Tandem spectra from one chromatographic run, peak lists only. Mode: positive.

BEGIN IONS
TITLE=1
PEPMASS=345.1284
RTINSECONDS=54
345.1301 76
327.1241 17
302.1242 29
284.1130 20
277.1318 7
259.1184 16
232.1058 5
231.0747 5
194.0718 5
186.1211 9
185.1147 100
151.0630 10
136.0754 6
134.0585 6
END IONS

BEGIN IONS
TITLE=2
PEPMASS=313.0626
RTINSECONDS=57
239.0437 27
221.0352 12
211.0251 16
195.0186 5
193.0386 6
177.0101 7
175.0298 9
167.0237 67
149.0611 5
149.0119 100
131.0022 59
116.0722 8
98.9764 12
END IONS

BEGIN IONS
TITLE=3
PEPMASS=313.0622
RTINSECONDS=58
257.0393 6
239.0430 31
237.0278 8
221.0352 9
211.0282 12
203.0236 6
193.0366 7
193.0163 10
175.0278 14
167.0228 66
158.9949 5
149.0116 100
131.0021 74
98.9763 5
END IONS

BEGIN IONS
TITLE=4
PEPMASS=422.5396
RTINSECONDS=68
393.9704 12
331.9565 8
259.1260 8
167.0236 48
149.0125 100
136.0766 8
132.0060 13
131.0013 80
98.9750 16
86.9760 9
END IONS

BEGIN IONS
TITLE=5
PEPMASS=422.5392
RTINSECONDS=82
415.9770 7
393.9698 13
331.9547 9
297.9872 10
167.0226 50
150.0159 8
149.0123 63
131.0012 100
112.9912 12
98.9763 16
END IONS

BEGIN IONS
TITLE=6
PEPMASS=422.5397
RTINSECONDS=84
413.9771 13
393.9738 11
331.9523 13
308.9879 8
207.1127 11
167.0216 46
163.0342 10
151.0083 8
149.0130 100
147.0432 11
131.0022 76
119.0026 8
116.9858 9
112.9913 14
END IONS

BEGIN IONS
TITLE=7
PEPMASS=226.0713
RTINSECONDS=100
181.0673 6
180.0654 100
162.0559 5
155.0292 5
154.0462 4
153.0430 34
142.9817 6
136.0738 10
136.0375 16
134.0611 6
125.0195 4
120.0442 6
113.9634 5
92.0515 5
END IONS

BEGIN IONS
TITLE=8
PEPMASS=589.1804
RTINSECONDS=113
516.1322 5
515.1437 27
499.1407 7
498.1352 26
497.1316 100
497.0626 4
335.0789 4
291.0938 6
END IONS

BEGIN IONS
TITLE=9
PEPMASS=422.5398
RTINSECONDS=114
395.9617 6
309.0993 8
249.0679 40
227.0756 10
206.0724 8
177.0368 8
167.0212 35
149.0131 100
131.0019 83
112.9918 7
98.9772 14
END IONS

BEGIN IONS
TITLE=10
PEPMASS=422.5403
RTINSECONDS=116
393.9711 12
309.1038 14
258.0783 12
249.0730 46
227.0722 14
195.0172 12
167.0240 62
158.9967 15
150.0155 13
149.0123 100
137.0140 11
131.0010 73
112.9916 28
98.9735 18
END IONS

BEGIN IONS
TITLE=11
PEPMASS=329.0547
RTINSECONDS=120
273.0298 22
252.9803 45
234.9701 14
167.0211 8
165.0554 7
164.9847 22
164.0412 11
163.0390 100
149.0117 7
147.0435 14
145.0285 21
135.0436 17
131.0009 10
117.0329 9
END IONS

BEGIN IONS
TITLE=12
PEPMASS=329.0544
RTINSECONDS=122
273.0296 15
253.9851 11
252.9784 35
237.0081 7
234.9665 22
164.9846 21
164.0455 6
163.0391 100
149.0124 17
147.0385 7
145.0294 15
135.0446 24
131.0017 12
117.0358 11
END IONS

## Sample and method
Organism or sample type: Malus domestica
MS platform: maXis
Preparation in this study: Methanol-water or ethanol-water extraction with internal standards (sulfa drugs); C18 reversed-phase UHPLC, Bruker maXis Impact QTOF, positive electrospray, LC-MS/MS.
Sample: strain: Ribston Pippin; material: apple cider
MassIVE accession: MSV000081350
